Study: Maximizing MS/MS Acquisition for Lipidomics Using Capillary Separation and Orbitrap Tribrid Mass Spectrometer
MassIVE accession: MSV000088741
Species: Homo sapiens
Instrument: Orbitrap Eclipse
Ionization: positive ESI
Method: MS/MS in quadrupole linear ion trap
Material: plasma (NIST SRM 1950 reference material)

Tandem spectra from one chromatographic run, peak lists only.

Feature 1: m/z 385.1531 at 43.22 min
358.838 : 27
358.336 : 9
301.078 : 39
300.148 : 13
299.076 : 20
297.137 : 24
240.996 : 42
240.032 : 8
239.067 : 21
229.017 : 20
227.093 : 100
226.022 : 27
225.010 : 70
223.010 : 47
222.014 : 13
221.062 : 18
169.011 : 16
166.962 : 32
151.001 : 11
148.958 : 32
91.081 : 29
73.021 : 27

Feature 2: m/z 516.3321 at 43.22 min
498.512 : 2
445.267 : 2
415.215 : 3
355.238 : 16
350.390 : 2
327.137 : 7
135.176 : 4
127.164 : 6
119.105 : 31
102.142 : 100
90.087 : 3
89.012 : 3
85.066 : 9
80.908 : 2

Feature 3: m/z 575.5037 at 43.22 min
265.241 : 10
263.326 : 26
262.993 : 21
239.056 : 21
237.238 : 11
162.997 : 11
161.076 : 11
151.183 : 10
149.105 : 10
135.103 : 29
125.153 : 10
121.103 : 30
111.127 : 22
109.082 : 56
97.123 : 36
95.121 : 100
93.129 : 19
85.049 : 30
83.056 : 47
71.029 : 34
68.987 : 41
67.038 : 59

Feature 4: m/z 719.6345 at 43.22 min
583.051 : 10
568.772 : 6
514.890 : 8
511.976 : 6
369.268 : 100
287.340 : 7
243.144 : 7
215.019 : 12
203.214 : 11
184.007 : 24
175.049 : 7
161.153 : 14
149.113 : 7
147.037 : 24
135.144 : 16
123.056 : 7
111.001 : 6
109.075 : 9
96.941 : 8
95.068 : 13
83.109 : 8
81.104 : 7

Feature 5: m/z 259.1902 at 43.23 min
217.149 : 41
203.106 : 32
199.060 : 18
184.977 : 23
175.026 : 50
163.083 : 29
161.188 : 26
147.061 : 100
133.109 : 45
129.014 : 48
123.004 : 49
121.072 : 28
107.129 : 24
105.061 : 25
100.979 : 45
95.081 : 33
93.089 : 21
81.019 : 46
70.900 : 20
69.017 : 30
56.968 : 34
54.924 : 17

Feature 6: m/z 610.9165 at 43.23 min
542.594 : 5
514.599 : 5
510.872 : 16
483.737 : 9
442.018 : 5
426.748 : 15
416.108 : 13
414.809 : 7
402.905 : 5
400.903 : 6
384.752 : 11
374.020 : 7
356.127 : 100
355.140 : 64
299.905 : 6
299.001 : 13
286.088 : 6
284.993 : 7
238.943 : 7
221.888 : 5
221.139 : 8
72.916 : 7

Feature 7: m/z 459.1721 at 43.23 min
383.196 : 92
370.159 : 23
299.953 : 91
299.094 : 37
296.142 : 18
295.052 : 18
282.117 : 17
240.082 : 77
239.041 : 71
226.031 : 70
225.052 : 100
221.967 : 48
221.120 : 76
168.003 : 35
167.067 : 55
159.021 : 42
149.993 : 42
149.023 : 59
119.065 : 20
91.040 : 18
74.032 : 19
72.998 : 38

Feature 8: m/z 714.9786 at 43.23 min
605.378 : 11
604.966 : 41
590.966 : 20
577.940 : 63
562.953 : 25
541.941 : 39
535.918 : 17
525.934 : 11
513.771 : 48
510.033 : 100
494.743 : 12
482.845 : 34
467.935 : 79
466.896 : 11
440.722 : 40
425.801 : 81
424.818 : 24
399.692 : 21
398.774 : 35
397.828 : 15
383.684 : 86
355.961 : 11

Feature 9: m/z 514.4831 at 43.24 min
461.714 : 6
450.674 : 11
430.719 : 11
430.201 : 6
426.777 : 28
402.407 : 5
399.705 : 17
399.060 : 12
386.767 : 5
384.828 : 100
374.786 : 8
374.243 : 6
361.318 : 5
356.708 : 53
334.665 : 5
325.131 : 6
215.986 : 5
201.989 : 9
129.047 : 5
100.091 : 27
88.897 : 5
71.059 : 12

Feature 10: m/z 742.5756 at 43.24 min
621.985 : 8
603.932 : 3
603.576 : 16
539.812 : 3
513.140 : 2
512.765 : 2
511.935 : 2
429.099 : 2
355.085 : 3
185.198 : 4
184.042 : 100
111.099 : 2
81.057 : 2

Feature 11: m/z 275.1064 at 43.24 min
257.225 : 28
229.193 : 9
215.222 : 8
201.049 : 17
197.065 : 44
187.147 : 10
165.016 : 11
159.108 : 10
149.076 : 17
144.986 : 9
135.078 : 13
123.004 : 13
111.040 : 11
109.088 : 9
107.055 : 17
105.055 : 100
95.059 : 18
92.975 : 9
81.087 : 16
71.047 : 9
69.046 : 12
56.936 : 23

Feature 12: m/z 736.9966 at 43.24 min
658.943 : 100
619.847 : 21
616.792 : 23
553.528 : 8
553.038 : 57
542.793 : 14
540.026 : 8
537.980 : 16
526.031 : 19
514.959 : 15
511.803 : 14
510.937 : 66
468.854 : 47
468.025 : 8
426.713 : 26
414.766 : 12
384.716 : 18
372.444 : 10
371.911 : 8
356.896 : 18
92.906 : 8
74.090 : 8

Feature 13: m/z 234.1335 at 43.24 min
219.109 : 3
217.271 : 4
207.040 : 2
179.026 : 81
175.138 : 4
161.041 : 2
151.083 : 2
147.154 : 3
133.164 : 2
123.064 : 6
121.128 : 2
119.122 : 2
109.062 : 4
107.107 : 2
95.057 : 6
80.967 : 3
57.023 : 100
54.904 : 2

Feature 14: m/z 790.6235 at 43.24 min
744.442 : 2
731.674 : 5
712.574 : 3
607.429 : 4
585.493 : 3
429.194 : 2
185.948 : 11
185.072 : 15
184.011 : 100
163.930 : 2
142.048 : 19
124.913 : 2
86.092 : 3
81.000 : 2

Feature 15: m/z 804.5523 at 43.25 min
745.570 : 33
663.553 : 3
621.553 : 100
607.364 : 3
599.517 : 7
551.492 : 2
495.053 : 5
470.391 : 2
441.903 : 2
426.944 : 2
206.959 : 3
184.041 : 35
146.942 : 20
130.847 : 2
86.048 : 13

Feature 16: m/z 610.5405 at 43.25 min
593.764 : 5
575.761 : 7
510.789 : 17
442.030 : 5
418.898 : 6
415.075 : 8
358.722 : 7
355.683 : 5
355.109 : 100
313.093 : 13
311.283 : 18
299.021 : 29
285.166 : 10
284.825 : 12
238.999 : 24
221.067 : 28
167.016 : 8
148.989 : 10
109.120 : 6
90.984 : 13
73.032 : 11
70.975 : 10

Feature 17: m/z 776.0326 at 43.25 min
716.012 : 59
606.102 : 42
591.880 : 20
578.952 : 55
552.961 : 15
542.919 : 43
537.824 : 7
526.870 : 15
515.930 : 13
514.887 : 55
510.929 : 100
484.885 : 8
483.883 : 34
472.791 : 8
468.836 : 54
441.755 : 23
426.837 : 49
425.711 : 7
400.787 : 14
399.808 : 13
384.735 : 44
316.244 : 7

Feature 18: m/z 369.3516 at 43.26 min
357.757 : 28
355.165 : 14
301.008 : 13
299.034 : 5
284.990 : 41
268.967 : 6
168.945 : 5
167.085 : 10
150.985 : 7
148.977 : 12
147.981 : 4
147.009 : 43
129.092 : 100
111.047 : 79
101.081 : 46
95.109 : 4
91.035 : 26
83.037 : 5
73.037 : 28
71.053 : 22
56.976 : 19
54.993 : 6

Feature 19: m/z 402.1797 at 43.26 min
314.055 : 23
300.000 : 24
299.011 : 14
296.136 : 52
295.083 : 17
240.056 : 32
239.238 : 21
227.983 : 12
226.051 : 65
225.062 : 56
222.151 : 11
221.849 : 17
221.052 : 17
185.016 : 9
171.134 : 16
167.024 : 12
150.070 : 9
149.005 : 13
99.984 : 36
99.051 : 100
91.020 : 8
72.938 : 11

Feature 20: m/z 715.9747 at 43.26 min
605.959 : 49
592.052 : 17
591.747 : 12
578.967 : 62
564.924 : 20
563.799 : 9
542.923 : 34
536.928 : 14
521.805 : 15
515.149 : 10
514.702 : 43
510.875 : 100
483.794 : 37
468.901 : 70
441.753 : 39
426.838 : 100
425.837 : 14
400.730 : 23
399.922 : 11
398.771 : 13
384.795 : 100
356.700 : 38

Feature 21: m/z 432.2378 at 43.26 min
415.202 : 4
414.150 : 2
362.030 : 3
281.145 : 3
202.167 : 3
177.109 : 3
147.024 : 4
142.972 : 3
135.107 : 41
133.037 : 3
129.048 : 5
119.092 : 100
111.055 : 2
107.090 : 2
102.072 : 2
99.017 : 6
84.932 : 3
81.075 : 3
73.036 : 2
68.964 : 5

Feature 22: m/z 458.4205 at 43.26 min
440.378 : 8
396.302 : 8
388.438 : 14
360.320 : 8
358.875 : 15
356.827 : 9
355.302 : 9
315.010 : 8
308.303 : 92
203.081 : 65
199.078 : 23
184.964 : 20
180.985 : 32
153.026 : 18
127.087 : 100
123.025 : 13
121.152 : 15
102.083 : 17
88.987 : 11
88.117 : 44
85.068 : 13
71.055 : 13

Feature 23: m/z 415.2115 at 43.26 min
345.883 : 14
345.274 : 4
344.796 : 4
297.351 : 3
216.083 : 6
191.153 : 2
151.026 : 3
147.068 : 3
134.987 : 4
133.040 : 4
129.101 : 5
123.017 : 3
120.129 : 60
119.052 : 100
111.103 : 8
101.072 : 5
91.109 : 14
85.095 : 5
80.937 : 3
72.969 : 6
70.978 : 4
57.001 : 3

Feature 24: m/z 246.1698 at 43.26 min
231.052 : 10
217.996 : 24
204.037 : 7
199.999 : 7
185.964 : 11
162.904 : 9
161.857 : 32
147.115 : 9
141.042 : 10
123.011 : 9
121.979 : 8
115.019 : 100
110.912 : 21
100.957 : 9
99.097 : 12
95.051 : 11
84.067 : 7
72.998 : 19
70.944 : 8
68.977 : 66
56.919 : 8
54.985 : 26

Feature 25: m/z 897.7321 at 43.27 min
879.782 : 21
641.746 : 26
615.512 : 39
602.624 : 67
600.558 : 79
598.416 : 55
591.732 : 32
578.401 : 20
576.531 : 46
512.516 : 22
505.952 : 24
345.300 : 28
314.310 : 22
265.322 : 25
264.162 : 100
239.291 : 25
188.994 : 22
149.197 : 26
132.982 : 29
123.046 : 32
95.060 : 48
82.948 : 27

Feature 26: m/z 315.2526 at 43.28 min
226.992 : 15
226.071 : 22
225.098 : 9
203.097 : 85
185.059 : 28
159.093 : 9
157.074 : 8
150.017 : 11
149.135 : 32
139.096 : 100
121.130 : 56
111.081 : 12
96.969 : 20
95.061 : 9
93.026 : 24
91.979 : 16
91.084 : 40
80.975 : 29
71.027 : 33
69.053 : 14
56.967 : 30
54.938 : 15

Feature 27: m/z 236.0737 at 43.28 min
219.052 : 100
218.117 : 5
180.144 : 50
178.973 : 5
163.073 : 5
159.102 : 4
157.082 : 3
140.918 : 48
133.074 : 4
123.161 : 3
108.060 : 2
105.095 : 7
104.112 : 11
102.133 : 15
94.943 : 48
80.941 : 2
77.019 : 10
70.970 : 4
58.962 : 6
58.053 : 17
57.002 : 44
55.895 : 10

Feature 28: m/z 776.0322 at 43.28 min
761.606 : 17
718.382 : 15
717.903 : 62
607.941 : 47
593.927 : 21
580.899 : 25
566.903 : 23
565.951 : 23
554.934 : 21
544.884 : 54
516.828 : 38
512.830 : 100
486.061 : 12
470.778 : 52
443.935 : 39
443.016 : 11
428.739 : 41
400.689 : 14
387.046 : 12
386.711 : 20
384.680 : 12
357.103 : 14

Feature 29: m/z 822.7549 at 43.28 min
805.971 : 6
764.543 : 8
752.732 : 5
640.593 : 16
600.322 : 6
578.484 : 43
577.728 : 12
564.493 : 7
552.617 : 31
551.585 : 10
550.535 : 100
549.449 : 35
524.535 : 55
523.771 : 10
523.447 : 16
265.214 : 5
239.236 : 7
184.075 : 63
109.115 : 11
96.974 : 7
95.094 : 9
82.984 : 7

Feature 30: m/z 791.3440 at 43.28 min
775.323 : 17
774.533 : 3
651.959 : 2
651.455 : 3
643.436 : 3
596.092 : 3
576.706 : 5
493.388 : 6
401.733 : 3
384.966 : 3
315.309 : 44
314.230 : 14
313.308 : 3
273.975 : 2
185.141 : 3
184.145 : 100
179.169 : 4
163.210 : 3
124.903 : 4
121.142 : 5
87.932 : 2
86.112 : 4

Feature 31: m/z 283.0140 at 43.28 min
142.057 : 100
88.072 : 39
56.975 : 4
54.936 : 12

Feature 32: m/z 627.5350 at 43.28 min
395.314 : 5
341.363 : 100
339.216 : 5
269.138 : 9
171.156 : 6
137.149 : 6
133.016 : 10
123.122 : 12
121.078 : 8
119.021 : 14
109.134 : 12
107.132 : 7
105.051 : 7
97.017 : 12
95.092 : 28
90.999 : 12
85.037 : 15
83.103 : 10
79.013 : 7
71.058 : 14
69.035 : 6
66.929 : 13

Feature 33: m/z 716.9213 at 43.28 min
606.890 : 69
593.205 : 37
579.857 : 100
564.839 : 32
543.984 : 43
515.856 : 76
512.156 : 70
511.789 : 80
510.931 : 26
496.878 : 29
484.663 : 38
469.870 : 71
468.827 : 26
442.789 : 47
441.797 : 30
427.802 : 89
426.870 : 61
400.806 : 57
385.682 : 34
384.761 : 28
357.720 : 38
356.757 : 35

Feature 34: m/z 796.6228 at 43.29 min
614.552 : 3
552.582 : 5
551.347 : 3
537.562 : 2
524.570 : 18
523.691 : 5
523.351 : 3
186.160 : 3
185.039 : 14
184.038 : 100
86.039 : 3

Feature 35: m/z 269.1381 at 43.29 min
252.214 : 6
227.974 : 12
214.119 : 13
196.110 : 7
186.227 : 7
168.174 : 5
158.074 : 27
153.989 : 9
136.985 : 6
121.045 : 8
108.983 : 10
105.060 : 6
100.029 : 52
99.039 : 100
97.075 : 7
95.096 : 7
85.109 : 10
83.004 : 6
70.981 : 26
69.994 : 5
56.975 : 51
54.931 : 28

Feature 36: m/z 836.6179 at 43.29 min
778.462 : 20
654.689 : 24
592.601 : 4
591.420 : 4
578.569 : 9
566.509 : 9
565.652 : 3
564.539 : 19
563.508 : 7
550.847 : 4
538.529 : 12
537.467 : 10
389.263 : 3
313.190 : 3
239.200 : 3
184.980 : 15
184.129 : 100
104.136 : 4
95.037 : 4
86.084 : 7
83.054 : 4
81.061 : 5

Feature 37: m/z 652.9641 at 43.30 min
585.991 : 22
554.035 : 100
544.003 : 6
527.085 : 11
526.743 : 20
525.770 : 5
515.946 : 6
512.001 : 46
484.867 : 25
484.009 : 5
470.376 : 6
469.865 : 32
468.804 : 12
442.709 : 21
427.802 : 23
426.884 : 7
401.847 : 7
400.875 : 15
386.007 : 10
385.004 : 11
357.741 : 7
356.903 : 5

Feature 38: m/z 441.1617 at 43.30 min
423.257 : 4
398.957 : 6
385.119 : 3
381.216 : 13
370.698 : 14
356.664 : 24
354.747 : 4
352.159 : 34
351.693 : 3
328.919 : 3
284.696 : 2
265.315 : 3
247.306 : 2
199.109 : 2
181.089 : 2
158.947 : 7
125.043 : 2
122.968 : 3
109.008 : 5
99.035 : 100
70.984 : 5

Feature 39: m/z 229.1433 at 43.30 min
187.047 : 2
183.000 : 2
150.972 : 6
115.078 : 6
114.094 : 10
109.120 : 3
108.098 : 4
105.044 : 3
100.079 : 100
96.979 : 2
95.124 : 5
83.077 : 4
72.942 : 2
70.988 : 2
69.038 : 11
57.038 : 3
54.927 : 8

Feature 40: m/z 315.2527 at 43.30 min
256.124 : 28
227.963 : 38
227.143 : 35
216.208 : 59
215.861 : 35
204.055 : 100
203.175 : 92
149.025 : 29
140.052 : 51
139.072 : 59
123.131 : 32
120.995 : 52
111.040 : 61
102.060 : 57
97.114 : 32
91.112 : 43
83.096 : 30
80.938 : 31
70.994 : 30
68.981 : 29
57.986 : 31
56.995 : 88

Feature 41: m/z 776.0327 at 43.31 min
761.827 : 14
760.974 : 100
760.626 : 16
718.891 : 19
609.010 : 35
594.461 : 22
581.945 : 14
567.031 : 26
547.433 : 15
528.872 : 13
523.152 : 14
513.853 : 39
511.194 : 14
482.817 : 17
440.871 : 22
428.870 : 23
426.681 : 22
384.662 : 15
356.848 : 14
102.133 : 44
88.005 : 25
84.983 : 14

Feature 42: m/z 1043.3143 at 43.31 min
698.787 : 9
584.939 : 29
557.432 : 10
553.435 : 10
553.001 : 100
526.033 : 81
510.769 : 53
509.701 : 8
498.726 : 9
483.140 : 16
469.343 : 10
468.969 : 28
467.768 : 10
443.302 : 13
441.791 : 17
427.237 : 14
426.776 : 42
426.105 : 8
425.685 : 9
398.760 : 11
384.708 : 63
356.869 : 34

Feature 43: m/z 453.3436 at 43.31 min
435.776 : 18
435.254 : 100
417.430 : 9
337.162 : 5
336.247 : 40
326.269 : 14
291.120 : 4
285.072 : 8
263.323 : 5
244.923 : 6
239.225 : 5
215.073 : 4
210.951 : 8
210.141 : 29
177.102 : 5
135.072 : 6
133.000 : 9
130.852 : 4
128.034 : 4
122.987 : 9
96.935 : 6
95.133 : 5

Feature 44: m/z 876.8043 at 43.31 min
605.574 : 63
604.605 : 46
603.666 : 11
579.623 : 100
578.642 : 91
577.634 : 26
266.313 : 7
265.312 : 9
240.276 : 3
239.257 : 3
149.165 : 2
135.160 : 4
121.145 : 4
111.153 : 3
109.106 : 6
97.113 : 6
96.074 : 3
85.099 : 3
83.114 : 8

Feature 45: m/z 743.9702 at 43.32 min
621.395 : 7
620.852 : 78
578.720 : 9
539.503 : 8
538.898 : 100
525.957 : 20
512.001 : 22
510.772 : 7
497.040 : 31
496.658 : 25
483.847 : 7
469.741 : 16
468.738 : 11
454.836 : 44
441.409 : 7
429.064 : 9
427.726 : 21
412.673 : 35
399.927 : 8
384.684 : 14
356.779 : 10
184.143 : 13

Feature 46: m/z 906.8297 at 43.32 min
906.832 : 100
651.096 : 4
650.507 : 6
649.452 : 3
622.522 : 4
607.594 : 40
607.205 : 4
606.568 : 75
605.528 : 51
604.597 : 25
603.583 : 5
266.257 : 7
265.294 : 4
184.045 : 7
122.158 : 3
110.092 : 4
109.047 : 3
97.105 : 4
95.089 : 9
82.978 : 5
81.086 : 5
74.034 : 50

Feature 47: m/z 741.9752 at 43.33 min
619.338 : 11
618.821 : 100
576.861 : 33
537.159 : 12
536.856 : 67
534.728 : 13
526.984 : 13
523.855 : 13
510.238 : 16
509.824 : 32
509.021 : 14
494.833 : 45
494.120 : 11
482.053 : 23
467.974 : 19
452.883 : 14
410.814 : 14
398.788 : 14
382.662 : 12
381.835 : 17
298.935 : 19
184.110 : 15

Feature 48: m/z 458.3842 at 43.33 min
422.491 : 11
405.189 : 10
385.201 : 9
358.874 : 10
315.219 : 16
286.199 : 10
241.133 : 8
203.167 : 41
202.826 : 24
199.159 : 12
198.839 : 20
185.095 : 19
181.108 : 28
153.050 : 16
149.023 : 9
139.138 : 14
127.137 : 100
123.144 : 9
109.150 : 21
102.095 : 17
88.110 : 40
71.083 : 10

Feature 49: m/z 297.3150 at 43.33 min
283.082 : 13
280.926 : 7
251.310 : 6
229.000 : 25
227.063 : 100
226.105 : 25
225.016 : 41
123.136 : 6
121.045 : 6
111.105 : 8
109.104 : 11
97.089 : 8
95.105 : 10
93.063 : 12
91.094 : 29
82.989 : 13
80.963 : 18
72.997 : 33
70.968 : 9
69.081 : 19
56.943 : 35
54.937 : 24

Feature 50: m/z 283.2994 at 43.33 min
142.037 : 100
57.032 : 2
54.948 : 11

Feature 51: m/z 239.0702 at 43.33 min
221.143 : 100
193.088 : 9
162.977 : 8
160.920 : 11
155.043 : 10
148.905 : 10
136.997 : 7
133.163 : 8
122.996 : 9
119.036 : 10
109.127 : 12
105.022 : 37
97.085 : 8
95.012 : 18
90.992 : 61
89.094 : 29
81.050 : 9
73.002 : 23
71.031 : 7
58.950 : 8
56.977 : 26
54.994 : 7

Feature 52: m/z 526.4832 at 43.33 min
508.592 : 8
476.910 : 5
476.409 : 23
473.788 : 9
442.825 : 8
400.820 : 30
400.043 : 8
375.759 : 18
367.302 : 6
334.749 : 13
327.069 : 10
326.080 : 7
284.026 : 7
202.048 : 17
184.145 : 20
176.922 : 6
133.062 : 25
122.995 : 21
102.075 : 36
100.105 : 100
88.973 : 31
85.053 : 10

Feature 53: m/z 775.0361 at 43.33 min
714.898 : 22
604.982 : 19
591.161 : 6
590.828 : 7
578.035 : 16
563.912 : 6
552.042 : 6
541.823 : 19
525.775 : 10
513.869 : 22
510.708 : 5
509.964 : 40
495.041 : 6
482.769 : 7
467.875 : 17
440.913 : 8
425.846 : 18
424.971 : 5
383.738 : 12
315.353 : 100
221.198 : 7
184.079 : 11

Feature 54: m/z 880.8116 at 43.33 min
607.572 : 41
606.571 : 59
605.622 : 43
604.612 : 15
603.609 : 6
581.570 : 69
580.611 : 100
580.221 : 6
579.600 : 90
578.582 : 27
577.611 : 5
267.131 : 6
266.237 : 7
184.114 : 11
109.074 : 8
97.103 : 6
96.094 : 9
95.097 : 11
85.077 : 5
82.986 : 6
81.998 : 6
81.036 : 11

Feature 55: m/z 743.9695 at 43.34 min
621.988 : 43
621.622 : 14
620.811 : 18
603.854 : 17
574.127 : 11
540.025 : 49
539.666 : 33
526.899 : 12
512.839 : 56
498.842 : 9
498.280 : 8
497.850 : 36
496.796 : 16
484.715 : 11
470.727 : 21
470.107 : 11
455.855 : 23
399.905 : 10
385.819 : 13
384.911 : 11
383.814 : 11
184.117 : 100

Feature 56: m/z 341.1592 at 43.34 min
324.880 : 27
323.131 : 2
298.958 : 3
287.164 : 2
285.297 : 3
211.167 : 3
123.039 : 3
109.113 : 5
99.013 : 100
97.063 : 3
95.034 : 7
91.040 : 80
84.957 : 4
83.088 : 3
72.975 : 88
71.012 : 5
56.961 : 18
54.936 : 14

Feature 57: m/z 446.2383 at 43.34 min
430.052 : 5
360.042 : 100
359.063 : 33
342.005 : 19
313.115 : 6
284.845 : 6
205.065 : 7
204.138 : 27
203.180 : 16
185.062 : 8
168.080 : 7
167.031 : 19
149.974 : 8
148.992 : 17
139.101 : 8
102.140 : 8
99.029 : 92
92.051 : 5
91.077 : 29
74.008 : 7
73.068 : 23
71.054 : 5

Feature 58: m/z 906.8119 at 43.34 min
625.575 : 100
607.560 : 3
606.553 : 3
603.641 : 71
305.137 : 2
265.169 : 9
247.301 : 2
135.146 : 3
121.099 : 3
109.083 : 4
97.134 : 4
95.072 : 4
82.993 : 2
74.074 : 13

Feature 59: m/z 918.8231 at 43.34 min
833.580 : 100
774.501 : 20
678.290 : 19
650.706 : 18
633.586 : 31
631.589 : 30
621.546 : 30
611.427 : 23
603.664 : 23
529.443 : 16
513.529 : 28
471.170 : 21
451.476 : 15
426.512 : 23
355.078 : 27
338.413 : 16
298.949 : 22
289.800 : 17
268.811 : 17
88.081 : 18
86.072 : 49
74.083 : 53

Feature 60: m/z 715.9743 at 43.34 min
656.879 : 17
607.023 : 52
579.814 : 57
565.812 : 32
564.976 : 32
543.866 : 33
522.918 : 35
515.677 : 31
511.933 : 100
484.738 : 64
469.888 : 89
468.966 : 25
442.671 : 26
441.912 : 17
427.888 : 83
426.734 : 47
401.752 : 19
400.688 : 26
399.721 : 21
385.846 : 59
384.814 : 29
357.948 : 23

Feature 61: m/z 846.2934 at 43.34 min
791.774 : 13
702.478 : 14
601.381 : 17
575.601 : 29
573.503 : 29
549.427 : 41
547.456 : 12
454.348 : 13
413.864 : 11
369.090 : 22
313.075 : 15
299.091 : 23
297.093 : 10
295.126 : 49
286.171 : 17
239.053 : 100
225.111 : 91
221.072 : 97
184.021 : 13
166.879 : 15
149.079 : 27
73.006 : 14

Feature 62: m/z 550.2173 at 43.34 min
511.323 : 3
510.860 : 12
468.796 : 39
426.870 : 57
384.696 : 100
372.132 : 4
356.919 : 13
301.019 : 4
300.048 : 5
298.016 : 3
241.989 : 4
241.144 : 9
240.111 : 8
239.029 : 9
227.033 : 4
225.981 : 3
225.087 : 4
224.120 : 4
223.057 : 7
222.088 : 5
221.045 : 6
85.007 : 4

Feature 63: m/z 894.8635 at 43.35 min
750.533 : 3
626.489 : 2
614.951 : 5
614.598 : 16
612.605 : 3
599.707 : 3
392.311 : 6
264.251 : 100
